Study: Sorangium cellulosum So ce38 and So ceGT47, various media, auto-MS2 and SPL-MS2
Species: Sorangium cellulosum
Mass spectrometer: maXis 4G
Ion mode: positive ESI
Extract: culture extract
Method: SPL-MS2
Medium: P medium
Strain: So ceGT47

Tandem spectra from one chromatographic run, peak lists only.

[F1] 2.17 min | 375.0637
211.1425 31
223.1559 38
228.1128 42
231.1238 100
235.1187 28
273.1355 62
277.1523 46
281.9080 30
284.1029 47
301.1274 54

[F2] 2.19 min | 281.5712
211.1439 17
223.1551 24
228.1122 20
231.1244 100
235.1196 28
249.1330 16
250.1382 18
251.1512 18
256.1069 28
277.1510 50

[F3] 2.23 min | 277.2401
228.8174 100
255.9886 98

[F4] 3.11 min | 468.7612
172.1152 41
217.1375 97
233.1287 27
303.1460 26
346.1803 47
346.6803 29
415.2261 100
415.7287 44
417.2226 54
431.2389 40

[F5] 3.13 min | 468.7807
172.1156 26
217.1369 100
233.1286 23
303.1448 24
346.1806 53
346.6813 29
400.1995 27
415.2269 77
415.7269 42
431.2356 30

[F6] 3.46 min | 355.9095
199.1820 14
211.1189 17
239.1149 34
251.1501 18
277.1722 22
290.1607 39
296.1347 100
297.1372 13
308.1705 59
314.1458 84

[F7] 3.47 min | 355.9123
199.1812 19
211.1207 19
239.1146 46
251.1500 20
290.1612 50
291.1642 13
296.1351 100
308.1714 45
314.1455 88
315.1503 14

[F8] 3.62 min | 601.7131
233.1650 100
234.1684 18
261.1591 31
314.1698 19
357.1991 18
375.2022 26
390.7535 18
499.2587 29
499.7604 25
599.3286 37

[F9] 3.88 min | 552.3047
197.1303 7
213.0863 8
213.1248 12
227.1754 10
230.1134 100
231.1146 11
258.1446 29
263.1004 8
329.1805 9
346.6664 7

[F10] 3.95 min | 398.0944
235.1183 12
237.1297 7
240.1357 7
244.1286 6
318.1978 8
326.7053 100
327.2065 32
327.7093 9
380.2131 6

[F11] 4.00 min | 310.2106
199.0396 96
213.1610 100
254.8646 92
304.1856 100

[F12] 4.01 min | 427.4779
185.1655 15
213.1590 5
215.1391 100
216.1423 9
229.1555 11
245.1293 9
326.7056 9
328.2236 5
385.2048 5
419.9276 6

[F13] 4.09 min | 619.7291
199.1810 5
212.1033 26
262.0711 4
279.0973 7
296.1237 21
297.1275 4
330.1445 5
376.1499 15
393.1772 100
394.1797 21

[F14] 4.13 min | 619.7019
212.1028 26
213.0870 3
279.0981 10
296.1239 20
330.1447 7
376.1501 16
377.1502 3
393.1768 100
394.1796 23
395.1805 4

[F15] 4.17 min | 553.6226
211.1447 17
212.1032 38
229.1551 100
230.1577 14
309.1454 16
325.1873 49
326.1720 15
343.1973 23
440.2504 54
441.2524 10

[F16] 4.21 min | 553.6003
211.1443 20
212.1030 37
229.1551 100
309.1451 21
325.1867 44
326.1707 15
343.1970 28
440.2501 52
441.2522 12
536.3060 12

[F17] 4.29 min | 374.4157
197.1286 27
198.1121 23
225.1232 38
243.1335 100
245.1282 47
245.1861 70
246.1290 13
311.1952 19
362.8909 16
363.2251 19

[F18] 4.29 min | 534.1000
199.1802 25
213.1234 100
227.1753 16
245.0763 18
245.1302 15
262.1037 22
284.1983 16
308.1708 22
409.2179 29
524.2476 18

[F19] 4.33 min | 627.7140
228.1349 15
267.1492 67
268.1530 16
295.1435 100
296.1476 24
304.1641 15
333.1761 28
394.2121 14
494.2750 18
522.2697 12

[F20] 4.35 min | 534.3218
211.1446 10
213.1234 100
214.1283 12
229.1527 10
261.1584 8
314.1739 7
326.2057 7
327.2059 12
391.2300 7
408.6704 7

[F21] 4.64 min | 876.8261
313.1498 39
326.2042 15
384.2225 18
412.2182 62
525.3016 32
630.3447 100
631.3492 28
658.3544 48
659.3599 17
771.4392 18

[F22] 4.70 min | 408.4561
166.0867 34
197.1291 17
198.1119 15
225.1227 26
243.1339 100
244.1357 13
279.1697 57
345.1804 20
377.7100 49
378.2124 28

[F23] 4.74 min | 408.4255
166.0866 28
197.1290 26
225.1251 29
232.0942 20
243.1337 100
244.1373 21
279.1708 93
345.1786 35
377.7127 44
391.1866 37

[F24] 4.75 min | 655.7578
201.1066 20
229.1005 35
251.1056 19
276.1703 39
288.1375 25
330.1475 25
348.1580 100
407.2094 28
412.2176 18
530.2662 18

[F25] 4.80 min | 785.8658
329.1813 100
330.1852 27
358.1504 13
368.1917 17
429.2231 36
439.2905 13
457.2184 20
570.3251 40
571.3248 17
782.4764 13

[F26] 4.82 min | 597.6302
183.1499 16
199.1809 15
203.1404 8
211.1440 22
227.1754 23
282.1817 11
300.1910 100
301.1941 19
371.2291 32
562.3198 8

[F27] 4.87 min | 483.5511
183.1499 15
211.1444 26
215.1396 100
216.1423 12
308.1958 23
312.1943 11
391.2322 22
392.2357 11
409.2451 19
440.2461 13

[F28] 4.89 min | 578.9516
203.1213 100
229.1193 33
231.1157 31
233.0952 23
288.1384 26
360.1578 25
430.2541 46
430.7546 25
533.3014 33
544.3052 21

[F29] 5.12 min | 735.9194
262.1183 34
361.2225 31
418.2437 41
446.2393 33
531.3278 36
559.3223 36
666.3209 100
666.8219 89
667.3199 29
685.3500 36

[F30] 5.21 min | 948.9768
329.1817 100
330.1841 20
457.2188 13
515.2598 17
521.2136 15
592.2874 65
593.2892 27
620.2808 86
621.2849 32
873.4240 19

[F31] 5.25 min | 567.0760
242.1141 60
285.0862 70
302.1123 100
341.1793 80
358.1409 53
513.4916 51
541.3298 67
544.7794 49
556.6616 80
556.9991 62

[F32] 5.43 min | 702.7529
182.0811 37
228.1336 38
239.1028 62
296.1241 51
329.1819 29
369.2120 26
384.2051 28
397.1709 32
412.1978 45
664.3281 100

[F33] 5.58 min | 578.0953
186.1248 19
215.1406 25
229.1550 30
280.1652 21
317.2186 25
326.2087 37
413.2019 33
416.2865 19
471.2866 100
471.7888 52

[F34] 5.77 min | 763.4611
227.1742 10
311.1273 100
312.1313 24
313.1330 7
329.1394 17
369.1427 7
537.2948 28
538.2997 19
618.3041 8
654.3325 9

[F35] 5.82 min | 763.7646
227.1753 17
311.1269 100
312.1308 10
329.1384 26
357.2146 23
369.1451 30
370.1464 10
537.2945 41
538.3029 9
553.3312 13

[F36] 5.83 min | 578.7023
187.1444 19
215.1393 24
316.1497 15
317.2194 16
326.2068 13
413.2031 44
471.2866 100
471.7882 57
472.2888 18
526.2861 26

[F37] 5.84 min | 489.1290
199.1804 25
227.1755 37
261.1594 15
263.1391 100
264.1419 14
302.1495 35
303.1561 9
376.2199 13
471.2844 39
471.7878 19

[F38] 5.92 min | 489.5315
172.1161 14
211.1439 26
217.1364 100
218.1407 18
245.1307 41
245.1863 36
246.1329 14
279.1686 17
342.2387 18
376.2227 24

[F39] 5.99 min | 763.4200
199.1809 15
227.1757 34
258.1448 100
374.2431 42
375.2477 22
389.1841 23
691.8708 17
692.1156 27
692.3712 24
692.6132 19

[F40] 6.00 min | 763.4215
227.1749 46
258.1448 100
374.2435 99
389.1834 27
691.8668 25
692.1168 41
692.3616 29
692.6190 22
737.8801 19
738.3788 20

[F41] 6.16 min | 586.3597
199.1803 12
201.1054 25
211.1417 9
227.1734 11
229.1013 30
245.1288 10
263.1430 30
312.1868 8
360.1950 100
361.1976 25

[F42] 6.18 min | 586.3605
201.1053 22
227.1751 10
229.1016 34
263.1414 17
360.1948 100
361.1977 18
473.2780 11
573.6881 16
574.0229 18
574.3594 19

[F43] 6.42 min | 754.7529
199.1800 48
267.1329 47
284.1971 84
306.1442 41
363.1651 100
375.2031 39
510.2328 57
528.2446 39
633.3948 47
736.3966 40

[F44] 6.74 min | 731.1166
215.1395 6
241.1913 100
242.1962 22
324.1906 7
326.2091 8
437.2767 9
462.2058 6
508.3108 12
509.3123 7
729.3528 6

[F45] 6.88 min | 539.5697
166.0850 7
199.1805 51
227.1758 57
228.1801 11
233.1651 30
234.1675 7
261.1596 18
267.1490 8
313.1541 100
314.1578 29

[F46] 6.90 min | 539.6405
166.0861 5
199.1808 52
200.1846 7
227.1758 64
228.1793 6
233.1646 24
261.1593 26
313.1543 100
314.1580 25
426.2397 5

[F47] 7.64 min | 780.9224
242.1498 69
261.1584 21
313.1541 19
327.2385 48
355.2335 100
356.2368 19
440.3222 25
468.3175 36
502.3018 33
615.3834 24

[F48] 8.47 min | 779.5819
236.1101 100
293.0982 69
293.1321 96
294.1338 14
311.1084 21
380.1614 17
567.2128 28
568.2131 14
585.2205 38
586.2238 18

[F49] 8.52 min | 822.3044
236.1100 53
293.0974 99
293.1319 100
294.1333 22
311.1094 27
380.1643 17
398.1740 14
567.2103 40
585.2222 80
586.2258 35

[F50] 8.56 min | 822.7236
236.1103 58
293.0979 100
293.1317 94
294.1010 13
294.1337 17
311.1076 23
567.2098 41
568.2134 14
585.2216 72
586.2229 23

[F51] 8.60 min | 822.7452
236.1099 66
293.0974 85
293.1311 100
294.1016 14
294.1339 17
311.1068 21
380.1620 20
567.2100 41
585.2208 80
586.2220 24

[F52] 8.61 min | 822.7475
236.1098 36
237.1115 13
293.0973 77
293.1316 100
294.1346 11
311.1079 11
567.2095 32
568.2120 11
585.2189 80
586.2225 23

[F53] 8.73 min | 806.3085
216.0870 12
236.1103 73
237.1134 15
277.1033 61
293.1308 100
294.1340 34
382.1783 30
569.2250 69
570.2289 24
763.3041 32

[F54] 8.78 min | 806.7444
236.1103 65
237.1131 15
277.1024 58
293.1312 100
294.1346 22
295.1140 12
364.1689 12
382.1780 18
569.2257 63
570.2285 22

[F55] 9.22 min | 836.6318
250.1254 54
293.0971 100
307.1465 83
308.1495 28
311.1077 23
394.1784 16
581.2261 40
582.2286 19
599.2359 72
600.2391 30

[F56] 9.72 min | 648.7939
250.1254 100
251.1288 18
278.1202 25
372.1974 24
460.2132 26
576.3139 16
594.3234 18
612.3333 58
630.3423 81
631.3481 25

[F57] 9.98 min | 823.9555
250.1255 70
251.1284 11
252.1204 3
307.1468 100
308.1502 17
309.1457 5
394.1792 24
395.1797 9
412.1888 24
413.1897 7

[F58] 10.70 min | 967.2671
360.2163 3
378.2263 3
438.2994 12
439.2987 4
456.3109 56
457.3129 16
458.3150 3
474.3219 100
475.3242 28
476.3267 5

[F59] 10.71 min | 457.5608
225.1265 49
225.1621 55
249.1624 58
287.1638 61
327.1910 46
332.2218 64
350.2298 59
360.2160 77
438.2976 100
439.2830 76

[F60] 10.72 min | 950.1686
211.1710 23
305.1721 12
438.2976 15
456.3094 51
457.3073 25
458.2980 14
462.3190 10
474.3207 100
475.3225 24
476.3302 11

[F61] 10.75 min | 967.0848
360.2161 3
378.2258 3
438.2992 14
439.2994 4
456.3108 57
457.3137 19
458.3158 3
474.3217 100
475.3244 33
476.3261 6

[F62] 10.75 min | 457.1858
207.1187 37
223.1451 61
224.1275 39
332.2232 40
341.2091 39
360.2145 37
394.3127 45
438.2991 100

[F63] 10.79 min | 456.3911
169.1009 54
195.1154 49
201.1649 48
209.1327 98
221.1344 59
249.1628 59
251.1772 100
287.1625 90
315.1982 50
438.3011 74

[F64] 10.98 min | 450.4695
213.1623 4
235.2099 8
278.2471 14
279.2495 6
298.2713 4
309.2416 100
310.2454 22
311.2467 7
325.3207 17
326.3204 5

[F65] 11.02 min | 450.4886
173.0192 3
217.1930 3
235.2053 6
236.2089 3
278.2479 19
298.2723 3
309.2420 100
310.2451 39
311.2468 4
316.2834 4

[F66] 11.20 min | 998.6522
423.2877 5
440.3177 5
441.2940 8
441.3147 5
458.3250 66
459.3289 17
476.3362 100
477.3380 26
478.3435 7
516.3671 8

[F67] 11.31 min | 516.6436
157.0499 47
187.1473 63
201.1638 77
215.1417 59
235.0957 47
237.1634 62
343.1906 60
401.1921 51
419.2010 100
497.2869 51

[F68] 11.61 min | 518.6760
175.1481 51
203.1783 57
235.0931 52
251.1278 81
295.2427 57
321.1886 58
372.1860 49
441.2997 61
452.2731 92
482.2306 100

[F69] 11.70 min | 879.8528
299.2574 100
300.2603 22
422.2628 3
440.2753 24
441.2781 7
442.2826 2
518.3809 5
520.3832 2
642.5654 2
871.9783 2

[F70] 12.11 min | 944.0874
294.2770 3
325.2727 100
326.2766 28
337.2722 35
338.2762 8
440.2774 4
466.2921 26
467.2949 11
478.2921 22
479.2926 7

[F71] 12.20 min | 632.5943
250.1255 100
251.1288 20
278.1205 31
424.1930 13
442.2032 23
460.2143 16
560.3157 13
578.3266 14
596.3370 18
614.3479 15

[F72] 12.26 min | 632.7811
222.0944 12
250.1253 100
251.1278 21
278.1200 25
442.2040 19
460.2126 15
560.3181 10
578.3250 12
596.3368 18
614.3488 13

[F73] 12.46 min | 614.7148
250.1257 100
251.1284 18
278.1205 29
354.1882 13
372.1982 13
442.2028 13
460.2138 29
578.3287 30
596.3391 44
597.3417 19

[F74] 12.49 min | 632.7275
250.1260 100
251.1287 14
278.1201 24
372.1979 12
460.2142 18
578.3281 20
596.3395 33
597.3419 13
614.3499 30
615.3525 12

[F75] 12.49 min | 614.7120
250.1257 100
278.1198 30
354.1870 18
372.1971 22
460.2136 27
560.3177 21
578.3276 41
579.3318 18
596.3382 55
597.3397 18

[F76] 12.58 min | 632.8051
222.0944 28
250.1255 100
278.1202 27
354.1863 30
372.1980 26
578.3273 37
596.3406 44
597.3380 22
614.3469 28
615.3516 21

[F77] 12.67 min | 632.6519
250.1254 100
278.1206 39
372.1971 14
442.2029 15
460.2141 23
466.2902 24
578.3267 17
596.3372 32
614.3489 38
615.3506 18

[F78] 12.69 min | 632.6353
250.1254 100
278.1202 35
372.1975 23
442.2037 19
460.2142 25
466.2912 20
578.3270 30
596.3382 43
614.3486 53
615.3504 20

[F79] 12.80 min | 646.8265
250.1255 100
251.1285 20
278.1199 20
386.2141 13
474.2293 19
592.3447 26
610.3546 37
611.3560 15
628.3644 28
629.3668 14

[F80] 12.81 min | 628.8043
250.1260 100
251.1299 16
278.1198 23
386.2157 18
428.2225 18
474.2296 31
475.2343 14
592.3449 30
610.3531 35
611.3569 13

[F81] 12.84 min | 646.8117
250.1256 100
251.1283 18
278.1200 15
386.2135 11
474.2293 19
592.3438 25
610.3544 37
611.3578 20
628.3636 29
629.3673 12

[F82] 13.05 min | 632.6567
222.0935 15
250.1255 100
278.1193 23
354.1877 16
442.2029 16
460.2143 13
578.3256 19
596.3370 18
614.3466 16
628.3685 11

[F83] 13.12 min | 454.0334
282.2786 100
283.2825 19
284.2856 3
299.2577 16
300.2604 4

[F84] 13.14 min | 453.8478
155.0100 5
282.2021 4
282.2787 100
283.2829 20
284.2855 4
299.2568 39
300.2605 10

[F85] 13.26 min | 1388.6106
193.1581 31
421.2724 43
439.2829 100
440.2863 41
457.2935 86
458.2965 38
895.5703 35
913.5815 44
914.5838 36
931.5926 29

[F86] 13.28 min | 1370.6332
193.1588 16
225.1111 14
343.1894 15
421.2731 20
439.2833 100
440.2848 31
457.2933 49
458.2961 20
895.5665 20
913.5787 26

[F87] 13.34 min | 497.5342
325.2729 100
326.2761 29
327.2773 6
365.2482 6
401.1912 26
402.1964 12
457.2946 6
475.3048 13
479.2792 5
480.3072 10

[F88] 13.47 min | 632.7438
250.1259 100
251.1286 19
268.1362 25
278.1203 19
442.2031 22
460.2140 39
578.3275 12
596.3392 53
597.3417 21
614.3491 25

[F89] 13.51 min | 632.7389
250.1262 100
251.1287 15
268.1363 22
278.1207 18
442.2040 20
460.2149 36
578.3283 13
596.3401 49
597.3433 21
614.3502 21

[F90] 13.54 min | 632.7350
250.1263 100
251.1290 13
268.1362 23
278.1204 18
442.2036 22
460.2144 33
578.3279 12
596.3398 52
597.3423 19
614.3502 23

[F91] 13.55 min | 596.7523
250.1262 78
268.1361 28
278.1212 37
414.2125 16
442.2022 30
460.2147 100
461.2156 20
561.3187 17
578.3291 52
579.3300 19

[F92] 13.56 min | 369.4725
171.1173 59
173.1315 73
187.1111 100
199.1099 65
215.1452 68
221.1512 67
229.1583 87
239.1418 75
257.1546 71
351.2305 55

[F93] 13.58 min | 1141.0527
250.1262 6
460.2130 8
578.3270 5
596.3378 52
597.3419 23
598.3386 6
614.3487 100
615.3514 34
616.3502 13
617.3542 5

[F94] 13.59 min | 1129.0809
250.1242 5
460.2164 8
560.3225 6
578.3239 8
596.3381 68
597.3398 24
598.3410 5
614.3492 100
615.3510 32
616.3524 11

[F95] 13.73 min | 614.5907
222.0931 18
250.1255 100
278.1199 20
408.1966 17
426.2078 47
427.2095 18
444.2187 35
445.2210 15
462.2301 31
544.3243 17

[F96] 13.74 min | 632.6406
250.1256 100
268.1350 19
278.1204 17
442.2036 28
460.2141 33
578.3275 17
596.3377 59
597.3427 25
614.3483 50
615.3519 17

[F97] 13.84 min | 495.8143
177.1631 16
199.1480 21
215.1793 15
233.1163 14
287.1630 15
305.1771 15
325.2736 100
326.2762 20
441.3003 42
459.3047 15

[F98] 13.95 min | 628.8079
250.1254 100
251.1281 17
268.1358 41
278.1195 21
456.2188 19
474.2288 56
475.2324 15
592.3438 13
610.3544 80
611.3569 41

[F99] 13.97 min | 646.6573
250.1256 100
251.1289 18
268.1353 29
456.2177 18
474.2297 52
475.2325 17
610.3544 66
611.3581 35
628.3637 36
629.3671 21

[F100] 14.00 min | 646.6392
250.1255 100
264.1416 51
268.1355 26
456.2191 33
474.2293 57
475.2311 20
592.3428 23
610.3547 85
611.3556 43
628.3655 66
